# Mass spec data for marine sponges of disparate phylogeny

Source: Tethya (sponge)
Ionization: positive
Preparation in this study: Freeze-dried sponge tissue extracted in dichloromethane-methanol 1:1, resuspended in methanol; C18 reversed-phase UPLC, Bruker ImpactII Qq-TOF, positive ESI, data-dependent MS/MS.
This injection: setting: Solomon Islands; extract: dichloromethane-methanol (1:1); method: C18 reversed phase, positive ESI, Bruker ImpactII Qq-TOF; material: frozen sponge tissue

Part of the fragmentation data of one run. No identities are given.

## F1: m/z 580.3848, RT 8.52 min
[95.086 [4]  109.101 [3]  137.132 [5]  179.080 [3]  180.087 [100]  181.089 [7]  231.111 [5]  256.145 [3]  274.093 [22]  275.099 [4]  288.109 [4]  298.165 [3]  518.349 [3]  548.359 [29]  549.362 [10]  550.369 [3]  562.339 [31]  563.343 [12]  564.350 [6]  566.367 [3]  577.380 [2]  578.220 [3]  580.385 [77]]

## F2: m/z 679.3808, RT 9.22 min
[180.087 [100]  181.090 [8]  345.130 [2]  480.332 [4]  619.360 [64]  620.363 [24]  621.366 [6]  679.381 [94]]

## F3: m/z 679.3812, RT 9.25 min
[180.087 [78]  181.090 [7]  345.129 [3]  480.333 [4]  619.360 [77]  620.363 [30]  621.366 [6]  679.381 [100]]

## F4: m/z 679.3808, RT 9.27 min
[180.087 [91]  181.090 [8]  345.130 [3]  480.333 [4]  619.360 [84]  620.363 [32]  621.366 [7]  679.381 [100]]

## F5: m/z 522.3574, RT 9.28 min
[81.070 [15]  91.054 [6]  93.070 [16]  95.085 [21]  105.070 [10]  107.085 [15]  109.101 [18]  111.080 [9]  119.086 [17]  121.101 [13]  123.116 [6]  125.095 [6]  129.091 [5]  131.085 [6]  133.100 [6]  135.116 [9]  137.096 [9]  137.131 [6]  147.117 [8]  149.132 [8]  159.116 [8]  173.132 [6]  175.147 [10]  177.163 [7]  184.072 [7]  201.162 [7]  230.081 [17]  244.097 [7]  321.241 [5]  359.292 [6]  451.357 [11]  469.367 [18]  470.368 [8]  487.377 [11]  522.357 [100]]

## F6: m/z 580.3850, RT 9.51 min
[95.086 [4]  99.044 [32]  135.079 [5]  180.087 [89]  181.090 [7]  226.143 [4]  274.092 [9]  296.177 [8]  326.174 [5]  424.218 [7]  484.239 [16]  485.243 [4]  522.257 [5]  548.359 [45]  549.362 [11]  550.365 [4]  577.345 [5]  578.344 [6]  580.385 [100]]

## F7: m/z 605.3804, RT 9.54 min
[180.087 [100]  181.089 [8]  218.066 [6]  605.380 [82]]

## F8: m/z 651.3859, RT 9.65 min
[180.087 [100]  181.090 [8]  426.299 [2]  472.307 [2]  619.360 [7]  620.365 [3]  651.387 [67]]

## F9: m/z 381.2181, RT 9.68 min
[95.085 [12]  107.085 [7]  121.101 [6]  177.163 [6]  295.221 [6]  349.170 [6]  359.224 [5]  381.218 [100]]

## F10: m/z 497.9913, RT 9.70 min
[89.015 [4]  104.107 [2]  130.042 [8]  132.039 [2]  152.986 [4]  166.018 [13]  168.015 [7]  184.073 [6]  201.994 [100]  202.998 [7]  203.991 [91]  204.995 [5]  205.989 [18]  353.973 [4]  355.971 [7]  357.968 [3]  381.969 [42]  382.972 [5]  383.966 [70]  384.969 [9]  385.963 [40]  386.966 [4]  387.961 [3]  495.994 [2]  496.340 [5]  497.992 [4]]

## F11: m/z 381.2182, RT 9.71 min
[95.086 [10]  107.085 [5]  109.101 [6]  121.101 [5]  127.032 [6]  177.163 [5]  185.097 [5]  201.994 [10]  259.240 [5]  295.219 [6]  349.167 [4]  359.224 [6]  381.218 [100]]

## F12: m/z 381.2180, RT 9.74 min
[95.085 [8]  105.070 [5]  107.085 [5]  109.102 [5]  119.085 [5]  121.100 [8]  127.031 [5]  137.131 [5]  177.163 [7]  185.097 [6]  201.995 [8]  259.242 [5]  359.222 [5]  381.218 [100]]

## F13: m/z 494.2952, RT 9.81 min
[86.096 [4]  89.016 [3]  95.085 [3]  104.107 [14]  105.069 [2]  107.085 [2]  109.101 [4]  119.085 [2]  121.102 [2]  124.999 [4]  130.042 [5]  137.132 [3]  152.986 [3]  166.018 [11]  184.073 [28]  201.994 [100]  202.998 [5]  203.991 [20]  353.973 [6]  381.969 [71]  382.972 [7]  383.258 [4]  383.966 [26]  384.970 [4]  419.280 [4]  492.278 [3]  494.293 [11]]

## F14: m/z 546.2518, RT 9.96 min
[95.086 [4]  109.100 [4]  137.132 [6]  249.848 [3]  251.846 [4]  274.093 [5]  328.138 [3]  546.251 [100]]

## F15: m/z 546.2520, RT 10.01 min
[95.086 [3]  137.132 [6]  180.088 [4]  218.066 [10]  251.846 [5]  253.844 [3]  274.094 [12]  428.254 [4]  448.215 [3]  543.364 [6]  544.368 [3]  546.251 [100]]

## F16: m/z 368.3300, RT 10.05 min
[336.661 [6]  337.165 [4]  366.198 [16]  366.699 [7]  368.331 [100]]

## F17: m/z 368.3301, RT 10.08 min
[230.188 [5]  336.663 [4]  366.199 [11]  366.700 [5]  368.331 [100]]

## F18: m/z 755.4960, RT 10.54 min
[95.086 [3]  137.132 [10]  147.080 [3]  159.079 [3]  179.118 [4]  207.113 [4]  209.128 [7]  215.142 [3]  226.155 [3]  304.165 [4]  351.268 [3]  372.228 [9]  440.290 [6]  576.415 [4]  755.497 [100]]

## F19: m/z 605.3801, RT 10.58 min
[180.087 [100]  180.188 [2]  181.089 [16]  218.066 [13]  605.380 [92]]

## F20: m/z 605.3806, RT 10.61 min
[154.049 [2]  180.087 [100]  180.189 [2]  181.090 [17]  218.066 [8]  605.381 [92]]

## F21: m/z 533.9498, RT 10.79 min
[70.066 [4]  122.977 [6]  124.973 [5]  130.042 [7]  166.018 [11]  168.015 [7]  201.995 [63]  202.998 [6]  203.992 [100]  204.995 [6]  205.989 [28]  376.187 [5]  377.189 [8]  389.932 [4]  391.928 [3]  417.928 [55]  418.932 [9]  419.925 [50]  420.927 [6]  421.922 [18]  422.926 [3]  531.953 [5]  533.951 [5]]

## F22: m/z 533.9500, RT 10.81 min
[70.066 [5]  122.976 [7]  124.973 [6]  130.041 [6]  132.039 [3]  166.018 [8]  168.015 [7]  201.994 [64]  202.997 [6]  203.991 [100]  204.994 [6]  205.989 [27]  376.185 [3]  377.188 [5]  389.933 [4]  391.930 [2]  416.934 [2]  417.927 [50]  418.930 [6]  419.924 [42]  420.928 [5]  421.921 [13]  531.953 [5]  533.951 [5]]

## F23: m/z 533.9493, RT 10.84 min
[70.066 [3]  122.976 [6]  124.973 [4]  130.041 [7]  132.038 [3]  164.093 [2]  166.017 [9]  168.015 [8]  201.994 [63]  202.998 [6]  203.991 [100]  204.994 [6]  205.988 [24]  376.188 [4]  377.188 [5]  389.932 [4]  391.928 [3]  415.931 [3]  416.935 [2]  417.927 [61]  418.930 [8]  419.924 [49]  420.927 [6]  421.921 [19]  422.924 [3]  531.245 [2]  531.952 [7]  532.367 [2]  533.949 [4]]

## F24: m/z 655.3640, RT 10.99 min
[180.087 [100]  181.090 [8]  655.364 [35]]

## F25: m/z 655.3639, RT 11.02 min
[180.087 [100]  181.090 [8]  655.363 [36]]

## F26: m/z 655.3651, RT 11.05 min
[180.087 [100]  181.090 [9]  655.363 [35]]

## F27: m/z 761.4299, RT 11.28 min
[137.132 [7]  162.054 [4]  184.090 [10]  185.097 [4]  186.104 [6]  237.008 [4]  347.152 [4]  352.226 [4]  374.270 [4]  388.320 [4]  488.351 [8]  532.341 [5]  614.378 [6]  658.366 [14]  659.369 [8]  673.451 [14]  674.454 [7]  717.441 [37]  718.444 [14]  719.445 [5]  761.430 [100]]

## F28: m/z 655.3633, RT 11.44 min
[95.086 [2]  137.132 [2]  180.087 [76]  181.090 [6]  204.032 [8]  272.095 [2]  519.238 [8]  520.242 [2]  531.238 [13]  532.241 [4]  655.364 [100]]

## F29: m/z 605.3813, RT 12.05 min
[81.070 [2]  95.086 [4]  137.132 [8]  154.049 [4]  176.107 [3]  180.088 [100]  181.090 [7]  222.113 [2]  605.381 [67]]

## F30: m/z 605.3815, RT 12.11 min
[81.070 [2]  95.086 [3]  137.133 [7]  154.050 [5]  176.107 [3]  180.088 [100]  181.090 [6]  605.381 [72]]

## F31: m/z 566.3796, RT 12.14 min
[69.071 [4]  86.097 [23]  129.091 [19]  157.085 [7]  270.169 [100]  271.173 [15]  397.269 [12]  398.272 [3]]

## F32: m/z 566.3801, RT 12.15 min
[69.071 [4]  86.097 [26]  129.091 [20]  157.086 [7]  270.169 [100]  271.173 [15]  297.216 [2]  397.269 [12]  398.272 [3]]

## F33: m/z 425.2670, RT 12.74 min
[81.070 [6]  91.055 [4]  93.071 [6]  95.086 [11]  105.070 [6]  107.086 [7]  109.101 [8]  119.085 [11]  121.101 [6]  123.117 [5]  131.085 [5]  133.101 [7]  137.095 [14]  145.101 [7]  147.117 [7]  157.100 [5]  159.117 [5]  230.190 [8]  423.251 [6]  425.266 [100]]

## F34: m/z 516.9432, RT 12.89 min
[95.086 [2]  143.025 [24]  144.033 [7]  145.023 [6]  146.029 [2]  146.976 [4]  148.972 [2]  171.021 [6]  179.002 [51]  180.006 [4]  180.999 [26]  182.996 [2]  206.997 [38]  208.000 [3]  208.994 [20]  210.991 [2]  242.973 [100]  243.977 [9]  244.970 [82]  245.974 [7]  246.968 [14]  255.951 [4]  257.948 [4]  272.977 [5]  274.976 [5]  514.945 [5]  516.942 [14]]

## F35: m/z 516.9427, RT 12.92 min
[95.086 [4]  113.015 [3]  137.132 [3]  143.026 [26]  144.033 [5]  145.023 [7]  146.976 [3]  171.020 [8]  173.017 [2]  179.002 [50]  180.005 [4]  180.999 [26]  182.996 [3]  206.997 [36]  208.000 [4]  208.994 [18]  242.973 [100]  243.977 [8]  244.971 [79]  245.974 [6]  246.968 [13]  255.951 [4]  257.949 [3]  272.978 [4]  274.975 [4]  514.444 [6]  514.944 [5]  515.347 [3]  516.942 [12]]

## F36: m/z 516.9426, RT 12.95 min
[81.071 [3]  84.081 [2]  91.055 [3]  95.086 [4]  109.064 [2]  137.132 [5]  143.026 [25]  144.032 [7]  145.023 [6]  146.976 [4]  171.021 [7]  179.002 [46]  180.005 [3]  180.999 [26]  206.997 [39]  208.000 [3]  208.994 [22]  242.973 [100]  243.977 [8]  244.971 [80]  245.974 [7]  246.968 [14]  255.951 [4]  257.947 [3]  272.977 [4]  274.975 [4]  455.367 [3]  514.445 [13]  514.945 [6]  515.349 [5]  516.942 [12]]

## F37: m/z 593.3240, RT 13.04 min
[81.071 [2]  95.086 [4]  109.102 [1]  137.132 [10]  179.081 [2]  180.087 [32]  181.090 [2]  194.104 [6]  230.121 [6]  231.123 [1]  288.109 [2]  316.139 [1]  342.156 [3]  358.187 [1]  370.187 [2]  380.186 [52]  381.189 [11]  382.186 [2]  475.260 [6]  476.264 [2]  493.271 [9]  494.275 [2]  562.375 [22]  563.378 [9]  564.385 [1]  573.346 [2]  593.323 [100]]

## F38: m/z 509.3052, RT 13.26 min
[86.097 [8]  95.086 [2]  107.086 [3]  109.101 [3]  121.101 [2]  140.038 [6]  152.038 [1]  166.068 [1]  180.084 [8]  181.091 [4]  182.100 [2]  194.100 [9]  208.115 [2]  222.095 [2]  232.155 [2]  250.162 [66]  251.165 [11]  252.160 [3]  278.157 [45]  279.161 [7]  280.156 [2]  296.168 [16]  297.171 [3]  396.221 [6]  409.253 [2]  506.288 [3]  507.291 [2]  509.305 [100]]

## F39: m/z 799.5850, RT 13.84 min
[134.097 [6]  180.102 [14]  371.294 [3]  372.298 [3]  411.287 [100]  412.290 [27]  413.294 [4]  426.300 [18]  427.304 [7]]

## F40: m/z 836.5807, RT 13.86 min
[134.096 [3]  180.101 [7]  181.105 [2]  287.197 [3]  371.295 [3]  372.298 [3]  411.287 [39]  412.291 [10]  426.300 [7]  427.304 [8]  448.282 [100]  449.285 [30]  450.289 [4]]
